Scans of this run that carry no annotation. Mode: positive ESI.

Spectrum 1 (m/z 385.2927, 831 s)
ProductMz = 385.2900,251.1254,80.9489,105.0755,232.8285,117.0691,355.3267,97.1005,340.1176,140.0664,166.0942,91.0538,98.1030,157.8982,285.1560,85.1001,145.0614,295.1985,84.9580,91.0222,93.0619,175.9230,107.9677,161.0135,218.1140,343.1460,135.1288,223.1499
relative abundance = 100,28,24,24,22,20,20,20,20,19,18,18,18,18,17,17,17,17,16,16,16,16,16,16,16,15,15,15

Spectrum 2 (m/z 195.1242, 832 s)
ProductMz = 195.1211,133.0868,177.0038,153.9350,125.9642,126.1005,154.9648,172.9746,89.0626,107.0565,136.0727,109.1038,135.0478,136.0872,71.0476,145.9289,177.1631,110.0352,192.0183,121.0680,107.9674,172.9403,109.9702,154.1590,84.9288,177.1251,121.0925,152.1435
relative abundance = 100,33,28,24,20,19,17,17,16,16,16,15,14,14,14,14,14,13,13,13,12,12,12,11,11,11,11,10

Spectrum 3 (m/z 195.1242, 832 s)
ProductMz = 107.0497,67.9348,130.0656,91.0498,69.0676,124.0864,60.9754,68.9442,81.0367,117.9338,92.9033,122.9059,108.0552,78.9294,100.9311,95.0604,137.0897,110.0742,119.0138,79.0542,106.0683,74.9304,105.0702,121.0300
relative abundance = 100,45,24,23,22,20,19,18,18,18,17,17,16,15,15,13,13,13,13,12,12,12,11,11

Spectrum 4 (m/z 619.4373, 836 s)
ProductMz = 619.4377,413.2707,603.0483,617.4556,539.4086,617.2715,502.7810,560.7718,617.3831,353.2728,616.8037,579.1884,617.0656,617.4137,595.0402,157.0833,475.1060,617.1263,436.8789,482.8866,616.0768,617.3418,616.7186,401.9601,541.4261,185.1152,513.3064,513.7729
relative abundance = 100,3,3,3,3,3,2,2,2,2,2,2,2,2,2,2,2,2,2,2,2,2,2,2,2,2,2,2

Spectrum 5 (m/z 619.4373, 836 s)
ProductMz = 619.4394,107.9684,90.9759,81.0703,162.9360,378.1957,481.2486,164.9291,303.7817,304.8561,327.1426,269.2419,193.0367,228.1530,350.8759,354.9216,447.3196,503.3169,542.0981,121.1014,430.9892,144.0047,323.9370,363.1779,168.8914,334.9373,421.0450,226.0162
relative abundance = 100,9,6,6,5,4,4,4,4,4,3,3,3,3,3,3,3,3,3,3,3,3,3,3,3,3,3,3

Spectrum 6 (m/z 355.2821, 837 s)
ProductMz = 62.9886,77.0050,121.0685,152.9958,97.0473,101.0359,115.0594,262.0903,69.0713,144.9973,341.1567,111.0703,135.0803,225.0413,127.0046,126.9718,97.0999,78.9838,95.0322,86.9850,123.1201,174.9899,230.0144,113.9617,151.0281,180.0191,61.0106,200.0425
relative abundance = 100,36,35,33,30,29,28,28,27,27,27,26,26,26,25,23,23,22,22,21,21,21,21,20,20,20,19,19

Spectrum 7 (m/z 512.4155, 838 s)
ProductMz = 512.4155,495.3872,510.2287,281.1389,509.3459,440.7461,107.9691,255.1033,351.2442,177.1265,468.1324,233.1788,336.1257,403.8677,425.1525,496.2115,348.0166,473.7853,475.3035,307.2615,140.0679,494.9148,509.2486,163.1213,490.7654,496.3967,337.9126,436.3439
relative abundance = 100,7,4,3,3,2,2,2,2,2,2,2,2,2,2,2,2,2,2,2,2,2,2,2,2,2,2,2

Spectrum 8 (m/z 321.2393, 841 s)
ProductMz = 321.2417,319.2242,319.1928,107.9675,164.9198,319.2811,319.1432,305.1111,264.2253,282.9044,217.1625,244.8814,260.0002,295.2969,319.3070,182.8982,279.2302,294.9433,297.9196,132.0820,185.1325,294.9072,298.7962,208.0982,316.9086,157.1451,255.9348,255.8562
relative abundance = 100,32,8,7,7,6,5,5,4,4,4,4,4,4,4,4,4,4,4,4,4,4,4,4,4,4,4,3

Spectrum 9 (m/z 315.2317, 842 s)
ProductMz = 315.2287,313.2134,183.0974,107.9666,313.0979,313.1681,299.2621,291.8587,129.9912,253.2519,215.9750,275.9222,299.1538,307.8791,281.0670,298.1298,300.0873,80.9474,141.0906,197.0755,286.3136,289.8408,199.1696,233.0771,277.0412,295.2343,165.9264,275.9013
relative abundance = 100,16,8,8,8,8,7,6,6,5,5,5,5,5,5,5,5,5,5,5,5,5,4,4,4,4,4,4

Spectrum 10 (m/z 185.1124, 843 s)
ProductMz = 185.1154,161.9694,114.9555,117.9789,143.9594,101.9490,117.9585,127.9744,145.9548,119.9761,163.9396,142.9780,162.0068,163.0006,183.1049,116.9528,129.9710,143.9973,145.9290,179.9798,162.9688,116.9913,144.9589,101.9952,111.0816,169.1005,139.9865,168.0279
relative abundance = 100,28,23,20,18,11,10,9,9,8,6,5,5,5,5,5,5,4,4,4,4,4,4,4,4,4,4,3

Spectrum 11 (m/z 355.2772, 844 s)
ProductMz = 353.2643,353.1317,353.2272,273.1076,353.1763,291.1180,297.2604,174.0670,216.9097,221.0467,230.1396,351.2901,209.2107,227.1249,151.0755,315.2682,182.9805,333.1711,333.2709,284.9083,314.0642,333.1999,185.1637,326.8809,226.9501,334.2981,339.2480,224.2452
relative abundance = 100,95,95,92,92,77,74,73,71,69,69,69,68,68,66,66,64,64,64,61,61,61,60,60,58,58,58,56

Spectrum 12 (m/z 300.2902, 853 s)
ProductMz = 300.2898,239.2404,298.2421,62.0601,238.1593,135.1045,275.2572,298.1711,137.1348,113.0591,113.0981,107.9672,235.9149,298.2667,283.1655,158.1570,160.9228,257.2471,281.2318,108.0400,233.0761,267.2639,283.1532,195.1211,277.9519,148.9441,223.0841,127.1391
relative abundance = 100,30,23,13,12,11,11,10,9,9,9,9,9,9,8,8,8,8,8,7,7,7,7,7,7,7,7,7

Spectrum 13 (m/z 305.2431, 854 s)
ProductMz = 305.2451,303.2281,267.1740,199.1687,292.0850,236.9031,247.1670,279.9236,241.9205,107.9682,140.0678,83.0471,158.9704,267.9060,80.9554,220.9330,123.1132,167.0348,289.2359,145.1246,238.9010,257.9031,303.1394,263.0615,270.8690,159.0990,176.1134,244.1406
relative abundance = 100,8,4,4,4,3,3,3,3,3,3,2,2,2,2,2,2,2,2,2,2,2,2,2,2,2,2,2

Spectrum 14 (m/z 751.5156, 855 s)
ProductMz = 751.5179,748.5622,747.5638,638.1438,125.1327,558.2928,749.7276,447.2957,351.1690,749.8298,584.3486,701.0709,719.7067,729.9610,686.6311,566.9178,630.5393,691.6722,355.2791,709.8006,749.7773,521.2474,622.9288,706.7612,707.7718,367.2669,471.1890,705.9529
relative abundance = 100,7,6,4,4,4,3,3,3,3,3,3,3,3,3,3,3,3,2,2,2,2,2,2,2,2,2,2

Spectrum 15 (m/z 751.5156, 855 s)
ProductMz = 751.5179,89.0598,107.9667,428.7932,433.2132,90.9790,90.0623,187.1506,288.8288,123.9413,129.9877,155.0790,159.9672,184.8880,326.8941,121.0577,198.8797,197.2030,419.1185,222.8789,237.1141,280.0629,307.1498,343.7598,391.8618,251.1219,472.0473,596.0457
relative abundance = 100,9,4,4,3,3,3,3,3,3,2,2,2,2,2,2,2,2,2,2,2,2,2,2,2,2,2,2

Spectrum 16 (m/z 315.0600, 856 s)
ProductMz = 315.0614,287.0672,107.9677,313.2207,313.2614,273.0099,253.2169,313.1734,292.9032,99.1164,296.2606,246.0353,254.2204,295.0856,203.2198,143.9602,307.8955,294.8258,294.9104,207.2148,274.8740,180.0745,296.1443,149.0548,167.0723,62.9810,225.2203,265.2504
relative abundance = 100,8,6,6,5,5,4,3,3,3,3,3,3,3,3,2,2,2,2,2,2,2,2,2,2,2,2,2

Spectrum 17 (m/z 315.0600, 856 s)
ProductMz = 213.0473,239.0626,257.0195,212.0416,141.9766,272.0421,238.0553,198.0360,245.0200,253.0772,244.0172,84.9590,81.0757,185.0288,167.0725,195.0036,254.0835,200.0189,174.8987,240.0010,206.0826,166.0819,178.9824,189.0464,125.0369,181.0811,167.9906,183.8630
relative abundance = 100,89,72,53,50,47,45,43,41,41,38,36,36,33,31,28,27,25,24,23,22,20,20,20,19,19,19,19

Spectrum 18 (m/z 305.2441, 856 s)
ProductMz = 305.2453,107.9673,303.2256,303.1208,244.8413,140.9869,245.8408,221.9796,264.0102,250.2357,303.1533,289.2357,99.0451,73.0661,238.9054,262.9222,265.0860,220.9395,289.2807,303.1975,200.1773,260.9784,267.1942,112.1227,218.9197,267.9631,269.2156,249.1668
relative abundance = 100,15,8,8,7,6,5,5,5,4,4,4,4,4,4,4,4,4,4,4,4,4,4,3,3,3,3,3

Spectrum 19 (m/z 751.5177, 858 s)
ProductMz = 751.5163,390.8217,437.2127,747.5680,414.2714,748.5194,685.0231,731.0245,748.5582,540.8538,577.1295,688.9489,719.6583,749.5790,582.9908,706.8901,492.9578,749.2604,494.7698,670.0316,307.1093,347.1938,394.8263,598.7520,704.1553,708.0129,713.2087,747.7308
relative abundance = 100,5,5,4,3,3,3,3,3,2,2,2,2,2,2,2,2,2,2,2,2,2,2,2,2,2,2,2

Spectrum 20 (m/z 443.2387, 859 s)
ProductMz = 443.2412,441.3003,441.2032,301.1986,440.7790,250.8907,250.1955,107.9659,246.9566,266.1102,388.1420,402.0330,416.9205,167.0411,421.1494,279.1955,440.1667,142.9503,288.9236,326.2404,417.8600,400.8759,353.2529,401.0421,403.1987,421.9246,441.4297,129.9871
relative abundance = 100,14,7,5,5,4,4,4,4,4,4,4,4,3,3,3,3,3,3,3,3,3,3,3,3,3,3,3

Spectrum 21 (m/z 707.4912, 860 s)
ProductMz = 707.4927,525.2888,129.9891,184.0746,243.9388,526.2897,232.0965,386.8890,343.2212,410.0395,230.9269,705.4713,89.0606,429.9039,375.2274,142.9038,431.7279,509.8934,185.0743,219.1720,318.1646,419.8118,80.9471,248.1517,292.8570,226.9500,339.8678,279.2142
relative abundance = 100,4,2,2,2,2,2,1,1,1,1,1,1,1,1,1,1,1,1,1,1,1,1,1,1,1,1,1

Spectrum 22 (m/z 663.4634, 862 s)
ProductMz = 663.4649,89.0603,133.0858,80.9485,107.9670,204.0567,186.0027,219.1487,134.0301,233.1922,194.1020,129.9999,275.0893,90.9768,385.2005,151.1025,192.9389,383.2031,425.9308,494.2336,238.0039,437.1973,121.0670,302.1548,315.8416,480.3827,170.1227,283.2912
relative abundance = 100,4,2,2,2,1,1,1,1,1,1,1,1,1,1,1,1,1,1,1,1,1,1,1,1,1,1,1

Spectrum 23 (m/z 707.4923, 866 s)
ProductMz = 707.4926,80.9467,226.8964,245.1355,250.1792,162.9970,351.9224,141.0716,389.7210,123.9391,220.0490,272.9542,525.2886,578.6517,136.9128,309.2858,107.0858,141.1286,165.1588,439.9860,235.0268,301.8449,345.2522,147.0821,184.9060,276.8123,438.8795,82.9442
relative abundance = 100,10,5,5,5,4,4,4,4,4,4,4,4,4,4,4,3,3,3,3,3,3,3,3,3,3,3,3

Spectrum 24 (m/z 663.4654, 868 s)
ProductMz = 663.4653,660.5170,659.5126,661.4996,661.4603,661.3384,304.9733,250.1772,390.8203,305.2452,661.6159,660.3039,566.3679,622.8230,661.4080,647.7457,482.9979
relative abundance = 100,2,1,1,1,1,1,1,1,1,1,1,1,1,1,1,1

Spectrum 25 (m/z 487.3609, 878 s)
ProductMz = 487.3615,305.1562,306.1595,98.9768,248.9830,188.0702,239.0854,304.1769,124.0865,161.0658,214.1554,131.9659,150.0903,307.1599,168.9208,320.2047,329.2057,139.0406,175.0934,80.9501,97.1033,132.9597,479.9216,304.7781,89.0594,133.9822,157.8594,82.9451
relative abundance = 100,44,16,10,9,8,8,8,8,8,8,7,7,7,7,7,7,7,7,6,6,6,6,6,6,6,6,6

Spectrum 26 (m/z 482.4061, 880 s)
ProductMz = 482.4046,283.1745,465.3769,284.1794,466.3829,285.1805,239.1443,133.0853,480.2999,221.1407,467.3918,134.0918,420.7905,464.8110,409.1516,360.2929,414.2885,480.1917,284.2173,476.1774,177.1130,422.2558,400.1973
relative abundance = 100,13,11,4,3,1,1,1,1,1,1,1,1,1,1,1,1,1,1,1,1,1,1

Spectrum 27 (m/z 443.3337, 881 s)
ProductMz = 443.3352,261.1309,82.9456,175.0164,158.0124,262.9968,109.0657,96.1000,355.8412,229.0493,112.0493,96.0444,196.8896,428.1292,114.0478,219.0894,335.1242
relative abundance = 100,11,2,1,1,1,1,1,1,1,1,1,1,1,1,1,1

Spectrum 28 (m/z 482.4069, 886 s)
ProductMz = 89.0602,225.0413,207.0308,299.0592,208.0370,226.0455,283.0536,168.0403,60.9580,300.0594,185.8786,180.8892,126.9796,90.9771,227.0553,233.8733,284.0320,276.1211,175.0017,285.0512,302.7966,319.7990,189.9491,266.0264,177.1137,299.0863,73.0465,102.0468
relative abundance = 100,35,22,16,15,14,13,12,12,11,11,11,10,10,10,9,9,9,8,8,8,8,8,8,8,8,8,8

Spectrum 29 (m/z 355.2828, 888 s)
ProductMz = 62.9899,82.9458,71.0862,115.0623,98.0484,159.0822,192.0562,99.0275,116.9710,78.9848,100.0758,97.0489,261.0991,71.9520,255.1045,134.0708,269.1217,129.9892,185.1132,230.1442,120.0610,121.0982,124.0883,116.0000,163.0255,97.1019,98.1046,160.9909
relative abundance = 100,47,43,40,36,33,31,29,28,28,27,26,26,23,23,22,22,22,22,22,21,21,21,21,21,20,20,20

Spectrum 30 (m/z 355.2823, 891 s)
ProductMz = 62.9891,81.0694,124.0878,183.0370,79.0565,72.9446,198.0319,215.0907,119.0480,102.9690,85.0460,95.0155,129.0691,93.0693,67.0544,151.0006,77.0061,80.9543,101.0808,145.0699,152.0614,157.0294,182.0986,56.9639,93.0460,187.0606,80.9987,121.0703
relative abundance = 100,38,36,34,28,27,27,26,25,23,21,21,21,20,20,20,19,19,19,19,19,19,19,18,18,18,18,18

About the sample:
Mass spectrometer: impact
Study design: Penicillium camemberti was grown on cheese curd agar with either E. coli or Pseudomonas psychrophila to study how bacterial partners change fungal metabolites.
Run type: blank
Method: RP UPLC C18, Bruker impact II qTOF
Data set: qTOF data for P. camemberti grown with E. coli or P. psychrophila
Accession: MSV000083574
